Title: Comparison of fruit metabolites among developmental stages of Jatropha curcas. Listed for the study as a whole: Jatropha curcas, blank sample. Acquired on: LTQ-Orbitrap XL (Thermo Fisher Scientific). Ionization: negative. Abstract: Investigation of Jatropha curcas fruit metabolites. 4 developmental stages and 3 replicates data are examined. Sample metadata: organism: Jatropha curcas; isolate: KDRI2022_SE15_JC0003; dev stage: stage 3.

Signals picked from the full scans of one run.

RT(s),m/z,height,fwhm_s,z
1429,573.123,1.7e5,9,-
1432,409.207,2.7e5,9,1
1432,758.315,2.3e5,7,1
1432,445.183,1.0e5,9,-
1434,391.139,1.3e5,7,-
1436,225.056,1.2e5,11,-
1436,225.067,1.0e5,18,-
1436,957.073,8.8e4,11,-
1436,447.092,7.0e4,27,-
1437,159.030,7.3e4,28,-
1439,460.045,1.8e5,16,2
1439,163.040,1.1e5,12,-
1439,906.097,6.8e4,11,-
1441,451.040,4.1e5,16,2
1441,287.149,3.4e5,9,-
1443,183.030,6.7e5,28,-
1443,415.102,5.6e5,11,1
1445,409.207,2.4e5,9,-
1445,225.057,2.0e5,16,-
1445,445.183,1.2e5,9,-
1445,385.149,7.6e4,14,-
1446,450.993,3.4e5,18,1
1446,431.097,2.0e5,9,-
1446,758.315,1.5e5,9,-
1446,629.175,1.0e5,9,-
1448,1162.091,2.1e5,11,1
1450,580.040,2.3e5,11,2
1452,617.113,5.7e5,9,1
1452,179.059,2.4e5,7,-
1452,398.035,1.4e5,14,-
1452,179.053,1.4e5,19,-
1452,257.139,8.2e4,12,-
1453,355.102,1.9e5,9,-
1453,754.123,1.1e5,9,-
1453,684.148,1.0e5,12,-
1453,671.087,9.5e4,7,-
1453,371.017,7.5e4,16,-
1455,489.029,4.7e5,11,2
1455,419.191,8.6e4,11,-
1455,480.024,7.5e4,14,-
1459,225.053,1.0e5,19,-
1459,179.052,8.5e4,9,-
1459,350.108,7.5e4,23,-
1460,241.144,1.5e5,9,-
1460,405.175,1.1e5,9,-
1460,652.158,9.5e4,12,1
1464,583.107,2.2e5,11,1
1468,481.134,3.7e5,11,-
1468,435.129,1.1e5,7,-
1469,225.057,2.8e5,16,-
1469,377.050,2.2e5,9,-
1469,683.145,1.1e5,9,-
1469,453.055,1.1e5,5,-
1469,791.085,7.0e4,9,-
1471,350.109,7.6e4,19,-
1473,1161.087,4.0e5,19,1
1475,580.040,2.6e5,18,2
1476,437.054,3.3e5,9,1
1482,279.090,2.3e5,9,-
1482,191.035,8.8e4,9,-
1484,325.128,2.0e5,12,-
1484,649.248,1.1e5,9,-
1484,386.075,9.2e4,126,-
1484,197.022,7.0e4,21,-
1485,279.123,2.5e5,11,-
1485,433.113,1.2e5,11,-
1485,581.186,1.1e5,11,-
1485,603.243,7.4e4,14,-
1487,397.076,7.1e5,11,1
1487,339.217,6.8e5,11,1
1487,453.055,3.0e5,11,2
1487,713.155,9.7e4,7,1
1489,493.227,1.9e5,11,1
1489,451.040,1.3e5,12,2
1489,433.053,8.9e4,9,-
1498,244.985,6.5e5,43,-
1498,225.057,1.9e5,16,-
1498,179.052,1.2e5,18,-
1498,285.170,8.9e4,14,-
1499,225.064,3.2e5,9,-
1499,199.106,7.7e4,76,-
1501,649.248,9.5e4,12,-
1503,437.053,3.7e5,11,1
1503,488.961,6.8e4,9,-
1505,193.035,2.6e5,410,-
1505,577.428,6.8e4,14,-
1510,180.989,4.2e5,43,-
1510,493.228,1.4e5,12,-
1514,179.060,9.6e4,21,-
1514,179.052,8.4e4,28,-
1514,249.032,7.6e4,14,-
1515,129.019,1.1e5,80,-
1517,509.202,1.5e5,9,-
1519,649.249,1.2e5,9,-
1519,268.961,6.8e4,14,-
1521,399.024,7.7e5,848,-
1521,444.922,9.1e4,21,-
1523,225.057,1.7e5,21,-
1524,225.069,8.1e4,32,-
1531,515.248,1.3e5,7,-
1535,217.029,2.4e5,350,-
1537,187.097,2.6e5,11,-
1540,225.055,1.4e5,7,-
1540,225.067,1.2e5,53,-
1542,167.035,9.2e4,11,-
1542,199.100,8.5e4,32,-
1542,225.048,7.3e4,36,-
1544,415.102,4.2e5,7,1
1544,225.057,1.9e5,23,-
1544,179.053,1.4e5,12,-
1546,408.165,1.3e5,11,-
1546,209.055,1.0e5,92,-
1546,525.233,1.0e5,7,-
1546,694.279,8.3e4,9,-
1551,601.118,3.1e5,9,1
1551,493.228,1.6e5,16,1
1551,921.061,7.5e4,14,-
1553,343.045,5.1e5,9,1
1553,854.206,3.9e5,9,1
1553,1057.208,2.8e5,7,1
1553,725.066,2.5e5,9,1
1553,541.074,2.1e5,11,-
1553,239.128,1.9e5,11,-
1554,242.051,2.0e5,323,-
1554,568.092,7.3e4,11,-
1554,543.071,7.2e4,11,-
1556,267.071,1.3e5,412,-
1565,555.222,6.8e4,7,-
1569,493.228,4.6e5,12,1
1569,381.014,1.2e5,209,-
1569,174.956,8.4e4,73,-
1569,350.109,7.6e4,90,-
1569,447.222,7.4e4,11,-
1570,133.014,2.1e5,695,-
1570,491.212,9.9e4,9,-
1570,199.100,7.2e4,23,-
1572,529.168,2.8e5,867,-
1572,411.165,1.2e5,9,-
1572,805.328,1.0e5,7,1
1572,479.053,7.4e4,9,-
1576,469.228,1.9e5,9,-
1576,112.986,1.5e5,483,-
1576,643.201,7.4e4,7,-
1578,601.227,8.9e4,12,-
1579,291.134,8.3e5,11,1
1579,225.064,3.8e5,18,-
1579,225.057,2.3e5,28,-
1579,281.105,1.6e5,9,-
1579,594.238,1.3e5,11,-
1579,465.097,1.2e5,9,-
1579,439.934,1.1e5,53,-
1579,308.124,9.7e4,11,-
1581,489.269,1.2e5,12,-
1581,179.052,8.5e4,35,-
1583,497.084,1.2e5,9,-
1585,810.216,1.1e5,9,-
1586,572.064,1.5e5,303,-
1590,493.228,3.0e5,12,-
1590,179.052,1.6e5,30,-
1599,225.069,8.0e4,60,-
1601,199.102,7.4e4,20,-
1602,225.057,2.7e5,14,-
1606,507.207,7.3e4,5,-
1608,165.040,1.1e5,153,-
1609,495.149,2.3e5,9,1
1611,287.055,8.1e4,11,-
1611,577.769,7.8e4,12,-
1613,493.228,2.6e5,9,1
1620,225.057,2.3e5,11,-
1625,438.930,5.7e5,802,-
1625,395.110,1.9e5,473,-
1631,403.018,8.4e4,149,-
1634,199.100,8.0e4,74,-
1640,225.065,2.5e5,9,-
1640,227.128,9.8e4,11,-
1640,189.040,7.1e4,35,-
1641,443.928,7.0e4,160,-
1643,699.217,8.4e4,144,-
1645,401.021,5.1e5,846,-
1648,225.057,1.8e5,30,-
1648,375.202,1.4e5,7,-
1648,350.108,7.4e4,34,-
1650,585.232,1.9e5,7,-
1650,631.238,1.3e5,11,1
1659,199.096,7.6e4,37,-
1661,225.053,7.5e4,46,-
1663,448.254,9.7e4,154,-
1668,383.011,7.9e4,82,-
1670,388.212,1.2e5,11,-
1675,1148.693,8.4e4,37,-
1675,598.278,7.8e4,9,-
1682,483.243,7.7e4,9,-
1686,225.065,3.3e5,11,-
1686,225.057,1.8e5,11,-
1686,225.066,1.3e5,14,-
1686,225.069,7.3e4,32,-
1687,631.238,6.8e4,7,-
1687,179.049,6.7e4,16,-
1693,698.213,4.2e5,817,-
1695,384.078,2.1e5,103,-
1695,179.052,8.9e4,37,-
1698,447.250,4.4e5,168,-
1702,483.243,2.8e5,9,1
1703,657.107,3.6e5,9,1
1705,199.093,7.7e4,39,-
1710,865.295,1.5e5,668,-
1716,411.097,1.0e5,64,-
1716,465.188,8.1e4,12,-
1716,263.128,7.0e4,7,-
1718,475.044,9.2e4,14,-
1718,216.036,6.8e4,11,-
1723,225.057,1.5e5,12,-
1723,199.091,7.3e4,21,-
1726,577.600,7.7e4,27,-
1728,530.160,8.0e4,59,-
1732,179.052,1.1e5,21,-
1734,225.068,9.3e4,27,-
1735,838.303,7.0e4,11,-
1735,577.383,6.8e4,7,-
1737,179.052,1.1e5,37,-
1737,402.025,8.8e4,71,-
1739,285.040,1.8e5,12,-
1750,177.040,2.7e5,880,-
1751,225.056,1.9e5,20,-
1767,179.052,1.1e5,25,-
1769,571.287,1.4e5,71,-
1769,1135.655,9.2e4,92,-
1771,459.222,1.2e5,11,-
1773,149.045,4.5e5,454,-
1773,225.057,2.2e5,32,-
1773,962.496,2.2e5,791,-
1774,834.359,8.1e4,34,-
1776,131.035,5.6e5,885,-
1780,199.087,8.0e4,57,-
1785,225.067,1.4e5,10,-
1790,476.277,8.7e4,49,-
1797,129.019,9.6e4,177,-
1797,199.080,8.2e4,49,-
1799,211.133,1.7e5,10,-
1799,395.204,9.4e4,10,-
1799,327.206,7.0e4,10,-
1801,363.193,8.1e5,10,1
1801,547.185,7.9e5,10,1
1801,390.212,4.5e5,10,1
1801,1157.542,1.1e5,10,1
1801,229.144,1.0e5,10,-
1801,941.610,8.2e4,7,-
1801,551.179,7.6e4,10,-
1802,479.227,1.2e5,7,-
1807,225.057,1.7e5,12,-
1807,225.056,1.3e5,21,-
1807,225.067,1.0e5,17,-
1809,833.356,1.6e5,24,-
1809,511.253,9.2e4,9,-
1813,400.028,1.4e5,226,-
1816,1322.648,1.2e5,19,-
1820,225.057,1.6e5,14,-
1823,179.058,2.8e5,9,-
1823,179.052,1.3e5,18,-
1827,149.045,5.2e5,407,-
1829,253.056,5.2e5,391,-
1829,1259.269,7.5e4,72,-
1830,179.052,1.0e5,34,-
1834,629.131,7.1e4,20,2
1836,114.028,8.0e4,78,-
1837,144.992,7.1e4,57,-
1843,968.380,3.4e5,11,1
1843,1281.512,2.6e5,11,1
1843,1152.372,2.1e5,11,1
1843,995.398,6.9e4,11,-
1845,199.074,7.5e4,46,-
1848,179.046,6.8e4,14,-
1852,179.059,2.2e5,7,-
1852,348.108,7.1e4,23,-
1854,423.002,1.2e5,11,-
1857,1448.787,2.9e5,447,-
1857,441.931,1.5e5,113,-
1857,267.071,1.1e5,158,-
1857,225.051,7.2e4,12,-
1859,479.227,2.7e5,11,1
1866,179.058,1.6e5,16,-
1868,423.250,2.0e5,127,-
1868,102.028,8.3e4,104,-
1869,225.057,1.0e5,14,-
1871,699.205,1.2e5,39,-
1873,179.053,9.8e4,30,-
1878,678.341,4.5e5,11,1
1878,509.295,3.2e5,11,1
1878,549.201,2.1e5,11,1
1878,365.209,2.1e5,11,-
1878,392.228,1.2e5,9,-
1880,763.475,1.4e5,16,1
1880,659.472,1.1e5,9,-
1887,660.396,3.0e5,879,-
1887,350.109,7.1e4,18,-
1889,225.057,1.5e5,16,-
1894,225.065,2.4e5,30,-
1896,225.056,1.5e5,39,-
1896,209.118,8.1e4,11,-
1898,227.128,7.4e4,11,-
1901,363.180,1.1e5,10,-
1903,327.217,3.6e5,10,1
1903,242.176,1.3e5,12,-
1905,1264.565,7.1e4,28,-
1905,577.661,7.0e4,26,-
1908,199.066,7.3e4,31,-
1910,179.058,2.1e5,23,-
1910,783.347,1.8e5,77,-
1910,435.241,1.5e5,47,-
1913,257.175,7.6e4,12,-
1917,613.297,4.1e5,84,1
1917,152.996,4.0e5,86,-
1917,655.200,1.4e5,66,-
1917,479.240,1.3e5,58,-
1919,782.343,4.1e5,91,-
1920,525.041,7.0e4,12,-
1924,653.204,1.8e5,82,-
1925,867.477,1.6e5,49,-
1929,225.056,1.9e5,19,-
1936,179.051,7.2e4,44,-
1938,225.065,2.1e5,11,-
1939,435.242,1.4e5,26,-
1945,179.058,2.3e5,30,-
1945,179.053,1.7e5,16,-
1945,225.057,1.6e5,60,-
1945,1263.561,1.1e5,70,-
1945,199.067,7.4e4,23,-
1946,963.499,1.2e5,18,-
1962,435.242,1.0e5,26,-
1969,385.222,6.9e4,9,-
1975,325.201,1.2e5,11,-
1977,199.061,8.1e4,44,-
1984,348.108,7.1e4,14,-
2003,199.052,7.9e4,76,-
2003,329.232,7.9e4,18,-
2008,435.241,7.2e4,51,-
2010,181.061,1.5e5,11,-
2010,327.217,7.0e4,12,-
2019,508.274,1.6e5,32,-
2021,179.052,1.0e5,39,-
2026,1320.650,1.7e5,368,-
2030,225.065,1.7e5,14,-
2031,507.271,5.6e5,32,-
2033,1147.690,2.4e5,586,-
2038,222.956,6.1e5,882,-
2038,442.924,3.8e5,703,-
2038,221.962,3.0e5,884,-
2038,1449.790,2.7e5,282,-
2038,350.097,2.5e5,880,-
2038,690.341,9.5e4,14,-
2038,521.295,8.3e4,9,-
2038,561.201,7.0e4,11,-
2038,377.209,6.8e4,9,-
2049,225.064,2.8e5,9,-
2052,699.217,9.0e4,192,-
2060,659.393,8.0e5,882,-
2060,225.057,1.4e5,9,-
2060,135.030,1.2e5,226,-
2061,208.063,1.9e5,321,-
2065,447.250,1.9e5,65,-
2065,327.217,9.5e4,26,-
2065,866.298,6.8e4,106,-
2067,242.051,1.1e5,34,-
2067,350.109,7.9e4,39,-
2067,661.398,7.8e4,21,-
2067,199.045,7.8e4,48,-
2070,347.186,1.9e5,12,1
2072,1146.687,5.2e5,819,-
2072,343.045,3.4e5,12,1
2072,209.055,1.0e5,290,-
2075,322.202,6.8e4,11,-
2079,179.052,1.0e5,9,-
2084,225.056,1.3e5,26,-
2088,179.052,8.3e4,26,-
2091,225.056,1.0e5,42,-
2091,144.038,7.6e4,37,-
2093,161.960,2.0e5,463,-
2095,431.219,9.2e4,39,-
2098,1049.287,2.4e5,241,-
2105,225.065,1.8e5,21,-
2107,394.975,3.7e5,14,-
2107,330.979,2.3e5,14,-
2107,199.040,8.1e4,39,-
2114,179.058,1.3e5,9,-
2116,876.327,4.1e5,880,-
2116,304.112,3.3e5,743,-
2116,1321.645,1.7e5,196,-
2116,1180.433,1.6e5,126,-
2116,1050.290,1.2e5,44,-
2116,699.205,1.0e5,213,-
2118,1145.683,7.8e5,880,-
2118,1178.427,6.7e5,771,-
2118,1319.647,2.3e5,607,-
2118,571.070,2.1e5,384,-
2118,1051.283,1.5e5,280,-
2118,1450.793,1.4e5,170,-
2118,835.352,1.1e5,55,-
2118,577.529,7.6e4,12,-
2121,191.056,3.6e5,752,-
2121,125.024,3.2e5,564,-
